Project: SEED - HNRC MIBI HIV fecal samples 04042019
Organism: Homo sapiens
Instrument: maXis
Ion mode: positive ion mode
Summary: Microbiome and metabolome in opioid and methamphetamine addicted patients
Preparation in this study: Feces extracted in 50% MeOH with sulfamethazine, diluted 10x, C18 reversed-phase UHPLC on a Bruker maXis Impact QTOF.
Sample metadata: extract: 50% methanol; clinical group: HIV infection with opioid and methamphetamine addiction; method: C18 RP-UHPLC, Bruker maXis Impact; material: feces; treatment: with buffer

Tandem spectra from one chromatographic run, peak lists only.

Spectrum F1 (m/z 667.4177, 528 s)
mz_array: [89.0637,121.0689,165.0951,233.1950,277.2227,289.1770,333.2029,495.2667,664.9413,667.4163]
intensity_array: [18,16,13,22,33,15,24,16,12,999]

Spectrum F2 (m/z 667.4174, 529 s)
mz_array: [121.0676,165.0963,277.2252,282.2974,289.1706,333.2038,377.2316,407.2160,667.4166]
intensity_array: [31,31,37,20,22,21,23,18,999]

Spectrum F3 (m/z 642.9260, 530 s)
mz_array: [80.9533,119.0900,121.0690,147.0871,184.8889,233.1980,277.2221,284.8204,311.1877,333.2060]
intensity_array: [407,341,334,341,369,999,386,296,348,823]

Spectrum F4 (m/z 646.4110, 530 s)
mz_array: [121.0670,184.8962,233.1954,277.2240,289.1761,346.7927,451.2379,495.2545,509.2453,646.4037]
intensity_array: [57,44,42,42,27,31,27,32,30,999]

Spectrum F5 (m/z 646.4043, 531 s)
mz_array: [89.0606,121.0686,184.8933,233.1942,244.8487,277.2228,644.3985,646.4053]
intensity_array: [43,70,64,80,43,76,47,999]

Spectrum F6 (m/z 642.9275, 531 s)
mz_array: [147.0833,184.8900,233.1953,277.2202,284.8245,339.2778,451.2412]
intensity_array: [619,589,999,626,716,611,626]

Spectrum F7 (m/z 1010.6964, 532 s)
mz_array: [81.0337,133.0867,989.7062,1006.6904,1007.6815,1010.6926]
intensity_array: [26,67,27,34,35,999]

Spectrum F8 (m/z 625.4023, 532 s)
mz_array: [355.0766,477.9954,540.0176,541.0187,558.0296,622.0403,623.0446,623.3894,623.8904,625.4046]
intensity_array: [33,69,152,36,43,999,260,914,609,257]

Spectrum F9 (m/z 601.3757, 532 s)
mz_array: [111.0461,121.0659,135.0858,149.0970,209.1229,233.1956,277.2204,545.3093,598.4069,601.3745]
intensity_array: [10,19,10,10,10,12,16,11,15,999]

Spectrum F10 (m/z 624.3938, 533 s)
mz_array: [477.9966,540.0160,558.0273,622.0413,624.3923]
intensity_array: [38,107,37,999,49]

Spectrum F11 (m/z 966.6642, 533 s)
mz_array: [175.1366,177.1154,254.2224,401.2697,764.5429,945.6857,966.6685]
intensity_array: [12,15,34,11,12,11,999]

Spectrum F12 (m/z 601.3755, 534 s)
mz_array: [80.9501,121.0674,184.8945,199.0959,266.2915,277.2211,509.2532,599.4370,601.3756]
intensity_array: [13,14,11,12,14,22,21,37,999]

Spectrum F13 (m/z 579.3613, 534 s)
mz_array: [121.0680,133.0896,184.8934,233.1956,277.2207,407.2208,463.2760,523.7928,579.3617]
intensity_array: [7,21,9,13,10,10,8,7,999]

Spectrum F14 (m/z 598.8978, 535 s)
mz_array: [184.8900,233.1947,277.2223,329.2489,401.2685]
intensity_array: [999,658,635,612,604]

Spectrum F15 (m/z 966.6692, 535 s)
mz_array: [89.0624,133.0882,166.0929,188.1080,342.7766,344.7738,599.4462,963.6567,964.6614,966.6676]
intensity_array: [58,61,58,76,66,57,100,87,61,999]

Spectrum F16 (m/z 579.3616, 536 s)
mz_array: [121.0653,165.0935,184.8940,224.8837,233.1939,551.3320,579.3611]
intensity_array: [22,18,19,17,38,13,999]

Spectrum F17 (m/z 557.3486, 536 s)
mz_array: [184.8920,223.0662,233.1933,346.7931,463.2776,501.2855,557.3474]
intensity_array: [36,12,14,14,13,15,999]

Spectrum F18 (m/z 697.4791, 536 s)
mz_array: [184.8926,697.4786]
intensity_array: [24,999]

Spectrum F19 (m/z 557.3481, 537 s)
mz_array: [80.9501,184.8922,233.1914,451.2357,507.2948,557.3468]
intensity_array: [18,65,20,21,21,999]

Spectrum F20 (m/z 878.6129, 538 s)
mz_array: [115.0787,233.1909,254.2162,255.2198,556.5353,599.4276,675.4669,858.4835,858.6363,878.6120]
intensity_array: [7,7,19,16,7,11,6,8,7,999]

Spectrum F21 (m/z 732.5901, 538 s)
mz_array: [158.0844,175.1510,201.1674,215.1836,321.2637,339.2760,340.2776,414.3091,415.3109,416.3202]
intensity_array: [38,44,82,50,69,161,67,999,326,38]

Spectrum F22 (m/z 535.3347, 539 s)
mz_array: [133.0900,184.8945,242.8527,282.2850,321.2434,495.3106,496.3284,535.3356]
intensity_array: [39,42,39,77,32,156,74,999]

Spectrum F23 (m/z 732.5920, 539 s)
mz_array: [135.1195,158.0845,215.1837,229.1988,321.2645,322.2668,339.2745,414.3085,415.3105,416.3135]
intensity_array: [46,69,41,41,54,41,206,999,347,59]

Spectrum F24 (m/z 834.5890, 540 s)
mz_array: [117.0939,177.1162,188.1070,254.2146,255.2210,581.3752,776.5619,777.5602,814.6051,834.5864]
intensity_array: [6,7,8,9,6,6,18,12,5,999]

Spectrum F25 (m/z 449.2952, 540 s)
mz_array: [184.8938,242.8484,449.2957]
intensity_array: [328,55,999]

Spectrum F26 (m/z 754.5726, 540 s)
mz_array: [240.2730,241.2791,277.2162,282.2992,283.2998,454.3009,679.5391,736.5574,752.6279,754.5738]
intensity_array: [135,34,15,113,23,37,25,22,56,999]

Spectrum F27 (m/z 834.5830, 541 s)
mz_array: [133.0882,177.1155,184.0739,233.1809,254.2134,669.4347,776.5545,777.5671,818.4832,834.5886]
intensity_array: [23,15,22,18,15,19,42,30,19,999]

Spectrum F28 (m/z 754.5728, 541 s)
mz_array: [184.8927,240.2743,241.2780,277.2231,282.2958,283.2992,679.5355,752.5597,752.6250,754.5723]
intensity_array: [37,210,56,33,271,39,52,34,165,999]

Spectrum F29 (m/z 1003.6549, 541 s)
mz_array: [776.5515,1003.6505]
intensity_array: [31,999]

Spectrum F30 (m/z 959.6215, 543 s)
mz_array: [790.5618,959.6238]
intensity_array: [23,999]

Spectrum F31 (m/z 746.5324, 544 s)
mz_array: [255.2194,282.2950,284.8218,414.3058,475.3026,493.3195,746.5316]
intensity_array: [7,7,8,5,6,7,999]

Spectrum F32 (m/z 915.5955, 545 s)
mz_array: [177.1160,226.2572,546.6463,746.5065,752.5470,774.5410,915.5969]
intensity_array: [17,14,14,15,26,20,999]

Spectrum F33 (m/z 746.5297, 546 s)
mz_array: [164.9237,284.8174,414.3058,746.5330]
intensity_array: [11,10,16,999]

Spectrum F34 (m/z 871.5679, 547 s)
mz_array: [80.9500,264.8537,268.2771,871.5698]
intensity_array: [19,13,17,999]

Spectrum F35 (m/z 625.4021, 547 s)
mz_array: [476.0055,477.9976,540.0147,622.0402,623.0443,625.4047]
intensity_array: [31,63,128,999,243,204]

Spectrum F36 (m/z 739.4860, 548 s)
mz_array: [446.7274,736.5472,737.5514,739.4888]
intensity_array: [39,999,533,874]

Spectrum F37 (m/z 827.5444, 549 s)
mz_array: [133.0888,268.2804,284.8242,772.5306,827.5414]
intensity_array: [32,42,33,25,999]

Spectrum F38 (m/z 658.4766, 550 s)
mz_array: [405.2699,658.4779]
intensity_array: [25,999]

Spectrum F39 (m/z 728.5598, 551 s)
mz_array: [158.0845,209.1376,227.1476,295.2455,319.2495,320.2531,337.2604,338.2638,412.2946,413.2968]
intensity_array: [114,152,204,97,239,108,867,231,999,295]

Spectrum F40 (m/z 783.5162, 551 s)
mz_array: [89.0625,177.1153,210.1206,222.8889,284.8221,309.3195,342.7840,464.2914,781.5251,783.5187]
intensity_array: [76,51,45,46,54,57,70,211,59,999]

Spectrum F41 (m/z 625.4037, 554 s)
mz_array: [477.9999,540.0153,558.0300,622.0399,623.0457,625.4030]
intensity_array: [50,125,47,999,228,209]

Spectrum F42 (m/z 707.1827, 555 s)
mz_array: [184.8969,223.0671,267.0047,343.0243,355.0768,356.0779,357.0760,373.1042,431.0951,707.1808]
intensity_array: [38,36,35,44,72,34,46,44,45,999]

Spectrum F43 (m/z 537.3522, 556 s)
mz_array: [184.8905,223.0651,256.2659,267.0016,282.2846,283.2842,311.2992,537.3489]
intensity_array: [82,32,41,23,119,52,37,999]

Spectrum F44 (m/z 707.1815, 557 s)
mz_array: [164.9240,184.8931,223.0683,282.2927,301.0656,343.0220,355.0767,356.0797,357.0743,707.1818]
intensity_array: [32,69,51,38,33,38,53,56,67,999]

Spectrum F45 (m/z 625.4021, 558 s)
mz_array: [477.9990,540.0178,541.0202,558.0250,622.0390,623.0407,625.4023]
intensity_array: [43,108,37,47,999,229,187]

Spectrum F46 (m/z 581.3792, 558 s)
mz_array: [184.8948,242.8448,346.7928,558.0368,581.3755]
intensity_array: [53,23,24,23,999]

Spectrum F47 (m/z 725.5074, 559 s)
mz_array: [319.2261,346.8019,725.5095]
intensity_array: [42,41,999]

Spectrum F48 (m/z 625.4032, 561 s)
mz_array: [477.9980,540.0148,558.0234,622.0396,623.0438,625.4025]
intensity_array: [39,112,37,999,265,199]

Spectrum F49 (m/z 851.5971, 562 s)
mz_array: [227.2065,228.2085,380.2506,847.6340,851.6015]
intensity_array: [46,12,11,14,999]

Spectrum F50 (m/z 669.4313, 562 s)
mz_array: [184.8928,284.8201,341.0176,342.7769,346.7929,667.4716,669.4304]
intensity_array: [91,35,56,30,28,44,999]

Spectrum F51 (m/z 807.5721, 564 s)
mz_array: [227.2058,228.2074,242.8511,342.7802,346.7982,446.7149,804.5196,804.5866,807.5717]
intensity_array: [18,15,6,6,5,7,7,7,999]

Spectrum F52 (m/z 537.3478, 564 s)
mz_array: [80.9503,184.8931,256.2667,282.2866,283.2837,284.8235,299.3102,311.2964,497.2892,537.3470]
intensity_array: [29,93,48,105,59,29,29,67,36,999]

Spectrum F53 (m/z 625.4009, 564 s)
mz_array: [476.0013,477.9989,540.0138,622.0387,623.0415,625.4020]
intensity_array: [34,52,130,999,263,189]

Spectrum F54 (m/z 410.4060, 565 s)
mz_array: [210.2258,228.2364,229.2386]
intensity_array: [108,999,101]

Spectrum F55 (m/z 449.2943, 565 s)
mz_array: [184.8912,242.8466,449.2953]
intensity_array: [182,55,999]

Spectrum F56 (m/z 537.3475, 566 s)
mz_array: [184.8876,256.2684,282.2822,283.2823,299.3087,355.0771,499.3112,537.3478]
intensity_array: [42,44,106,44,24,21,21,999]

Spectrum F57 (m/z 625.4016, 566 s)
mz_array: [393.9795,477.9938,540.0160,558.0248,622.0390,623.0413,625.4022]
intensity_array: [32,40,108,42,999,268,214]

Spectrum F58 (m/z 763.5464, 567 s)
mz_array: [206.8939,227.2050,228.2071,242.8558,763.5457]
intensity_array: [6,6,11,7,999]

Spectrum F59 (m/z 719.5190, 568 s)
mz_array: [227.2006,252.2714,264.2722,265.2762,282.2856,284.8197,518.5027,536.5137,719.5179]
intensity_array: [6,8,67,10,10,5,16,10,999]

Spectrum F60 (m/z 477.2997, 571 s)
mz_array: [147.1149,184.8926,251.0518,253.0465,254.0517,307.1098,309.1111,310.1121,365.1726,366.1794]
intensity_array: [46,194,64,999,160,46,372,70,211,69]

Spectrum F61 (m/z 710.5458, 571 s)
mz_array: [145.1026,309.2618,310.2659,337.2586,338.2583,355.2696,356.2714,412.2896,414.3079,430.3040]
intensity_array: [208,999,184,414,179,852,224,229,175,536]

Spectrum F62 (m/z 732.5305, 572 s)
mz_array: [184.8913,268.3025,319.2476,337.2549,338.2588,412.2861,413.2911,414.3062,729.5394,732.5279]
intensity_array: [35,41,32,80,38,162,50,44,26,999]

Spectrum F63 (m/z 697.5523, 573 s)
mz_array: [184.8931,201.1649,284.8158,321.2672,323.2612,346.7968,414.3056,415.3093,695.5450,697.5499]
intensity_array: [66,57,72,83,132,42,288,155,44,999]

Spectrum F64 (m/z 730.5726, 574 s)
mz_array: [158.0840,209.1339,227.1475,319.2491,337.2580,338.2630,412.2899,413.2927,414.3062,727.5432]
intensity_array: [83,141,173,330,640,176,999,377,68,69]

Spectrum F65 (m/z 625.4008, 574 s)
mz_array: [455.9962,476.0012,477.9974,540.0142,558.0233,622.0369,623.0400,625.4006]
intensity_array: [33,31,48,131,35,999,222,231]

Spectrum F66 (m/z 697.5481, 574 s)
mz_array: [158.0843,201.1659,215.1835,321.2635,322.2611,339.2775,414.3060,415.3094,695.5361,697.5488]
intensity_array: [221,183,204,186,129,245,999,504,644,448]

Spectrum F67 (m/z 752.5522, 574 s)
mz_array: [284.8164,342.7781,470.2995,717.5225,718.5179,734.5555,750.5110,752.5549]
intensity_array: [18,14,20,25,15,14,13,999]

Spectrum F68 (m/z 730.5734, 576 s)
mz_array: [158.0818,209.1335,227.1487,241.1994,319.2459,337.2594,338.2614,412.2921,413.2949,414.2997]
intensity_array: [173,108,143,89,331,700,173,999,354,77]

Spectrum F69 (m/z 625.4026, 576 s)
mz_array: [413.9833,476.0014,477.9945,540.0151,541.0168,558.0239,622.0385,623.0428,625.4011]
intensity_array: [31,30,57,121,31,37,999,254,243]

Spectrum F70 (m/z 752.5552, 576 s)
mz_array: [80.9455,184.8918,284.8210,717.5020,718.5255,719.5295,752.5530]
intensity_array: [31,32,36,26,36,30,999]

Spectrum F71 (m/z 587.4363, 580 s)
mz_array: [80.9503,82.9453,138.9108,184.8960,346.7930,587.4371]
intensity_array: [35,58,42,50,45,999]

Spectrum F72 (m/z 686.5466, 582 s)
mz_array: [149.1365,215.1835,217.1662,229.1605,229.1990,321.2635,339.2714,340.2763,414.3055,415.3087]
intensity_array: [82,78,75,120,107,203,395,94,999,388]

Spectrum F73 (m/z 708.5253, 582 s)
mz_array: [175.1530,215.1831,264.1642,284.8206,339.2729,414.3059,415.3092,454.2969,633.4958,708.5262]
intensity_array: [26,31,25,38,69,195,53,53,40,999]

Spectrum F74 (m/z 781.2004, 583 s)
mz_array: [281.0537,283.0558,299.0692,310.3292,355.0719,356.0741,357.0776,371.1042,431.0952,781.1991]
intensity_array: [53,43,43,36,104,57,113,40,53,999]

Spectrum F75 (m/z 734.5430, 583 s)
mz_array: [342.7792,415.3104,454.3011,455.3079,659.5153,660.5079,716.5389,731.5084,732.5337,734.5429]
intensity_array: [8,10,40,7,24,7,12,10,8,999]

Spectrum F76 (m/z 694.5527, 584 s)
mz_array: [147.1190,158.0846,175.1512,201.1656,215.1836,321.2597,339.2726,340.2779,414.3064,415.3106]
intensity_array: [93,131,198,369,322,149,381,122,999,402]

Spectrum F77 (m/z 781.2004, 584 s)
mz_array: [216.9263,224.0645,268.3058,310.3248,311.3323,343.0213,355.0809,356.0703,357.0756,781.2012]
intensity_array: [59,63,79,135,48,61,101,73,116,999]

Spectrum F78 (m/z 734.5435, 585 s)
mz_array: [80.9499,284.8186,436.2882,454.3032,455.3025,659.5059,660.5109,716.5302,717.5335,734.5434]
intensity_array: [6,7,10,31,18,25,7,15,11,999]

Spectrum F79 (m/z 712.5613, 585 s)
mz_array: [158.0844,161.1344,215.1826,229.1619,321.2627,339.2737,340.2766,414.3063,415.3100,416.3136]
intensity_array: [75,67,94,48,116,272,66,999,297,53]

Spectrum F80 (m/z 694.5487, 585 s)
mz_array: [149.1327,158.0850,161.1352,199.1523,201.1660,215.1817,321.2656,339.2736,414.3074,415.3098]
intensity_array: [135,105,102,103,201,143,213,277,999,242]

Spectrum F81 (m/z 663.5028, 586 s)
mz_array: [128.0350,184.8918,284.8193,421.2726,422.2790,576.4690,577.4754,627.4382,645.4890,663.5018]
intensity_array: [40,44,42,80,46,125,61,43,62,999]

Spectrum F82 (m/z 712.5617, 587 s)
mz_array: [135.1187,158.0832,161.1349,215.1824,229.1639,321.2621,339.2729,340.2773,414.3061,415.3087]
intensity_array: [60,100,62,94,63,165,352,95,999,298]

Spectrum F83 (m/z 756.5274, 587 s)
mz_array: [313.2821,337.2822,476.2818,477.2802,695.5876,753.4799,753.5266,754.5453,756.5273]
intensity_array: [29,24,126,28,26,39,40,30,999]

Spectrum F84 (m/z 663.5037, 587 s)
mz_array: [128.0327,334.2407,421.2750,422.2745,576.4692,577.4736,625.4258,645.4904,646.5001,663.5013]
intensity_array: [18,22,119,23,110,63,18,39,16,999]

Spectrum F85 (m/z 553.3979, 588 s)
mz_array: [262.2587,263.1999,312.1798,313.1850,314.1884,315.1856,550.6345,551.6342,553.3962]
intensity_array: [35,51,40,999,280,36,143,67,694]

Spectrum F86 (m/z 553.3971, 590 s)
mz_array: [80.9487,184.8902,250.2591,263.2039,313.1858,314.1863,550.5698,550.6392,551.6360,553.3950]
intensity_array: [85,96,50,90,999,135,47,337,174,566]

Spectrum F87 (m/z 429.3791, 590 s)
mz_array: [149.0979,163.1154,165.0928,166.0970,167.0730,177.0929,191.1104,205.1270,219.1402,429.3777]
intensity_array: [96,177,999,126,107,128,170,139,131,122]

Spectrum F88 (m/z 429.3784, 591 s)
mz_array: [149.0997,163.1141,165.0937,166.0984,175.1140,177.0937,191.1099,205.1257,219.1423,429.3778]
intensity_array: [100,212,999,115,121,206,142,117,131,174]

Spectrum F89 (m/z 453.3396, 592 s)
mz_array: [184.8918,187.0395,188.0440,284.8201,450.3000,451.2984,453.3397]
intensity_array: [170,999,103,52,218,74,65]

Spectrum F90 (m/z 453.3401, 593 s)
mz_array: [80.9506,184.8925,187.0386,188.0443,242.8511,450.2969,451.2985,453.3365]
intensity_array: [47,191,999,131,83,420,99,154]

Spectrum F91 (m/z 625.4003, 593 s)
mz_array: [477.9981,540.0134,558.0234,622.0372,623.0400,625.3993]
intensity_array: [61,118,45,999,286,345]

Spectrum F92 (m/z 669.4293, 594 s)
mz_array: [184.8906,216.9249,284.8192,342.7760,667.4237,669.4259]
intensity_array: [33,54,65,54,27,999]

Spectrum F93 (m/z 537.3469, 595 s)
mz_array: [80.9497,184.8898,281.2980,282.2832,283.2870,299.3115,318.7999,465.2606,499.2916,537.3466]
intensity_array: [20,48,22,106,19,51,19,14,17,999]

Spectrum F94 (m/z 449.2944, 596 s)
mz_array: [80.9501,184.8905,187.0403,449.2937]
intensity_array: [50,186,77,999]

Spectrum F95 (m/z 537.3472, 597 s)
mz_array: [80.9488,184.8932,281.2965,282.2831,283.2876,284.8142,299.3089,426.8120,499.2796,537.3456]
intensity_array: [19,53,20,158,51,29,19,22,23,999]

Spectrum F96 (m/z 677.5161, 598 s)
mz_array: [80.9490,128.0338,348.2607,435.2902,436.2941,590.4836,591.4925,659.5023,660.5063,677.5178]
intensity_array: [24,24,26,122,40,106,49,49,25,999]

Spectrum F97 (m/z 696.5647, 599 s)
mz_array: [158.0833,201.1671,215.1853,243.1770,321.2619,339.2730,340.2764,414.3067,415.3096,669.4867]
intensity_array: [123,208,99,65,132,226,119,999,291,122]

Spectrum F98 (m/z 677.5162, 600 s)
mz_array: [80.9486,284.8164,342.7784,417.2755,435.2879,436.2988,590.4843,591.4894,660.5070,677.5184]
intensity_array: [34,22,25,24,72,24,92,26,36,999]

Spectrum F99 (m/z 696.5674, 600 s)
mz_array: [76.0403,135.1180,190.9032,201.1642,215.1829,321.2596,339.2701,340.2791,414.3067,415.3103]
intensity_array: [84,86,81,114,106,159,385,132,999,305]

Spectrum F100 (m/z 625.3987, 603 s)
mz_array: [475.9997,477.9932,540.0126,541.0149,558.0251,622.0367,623.0416,625.4016]
intensity_array: [33,31,128,35,41,999,277,374]
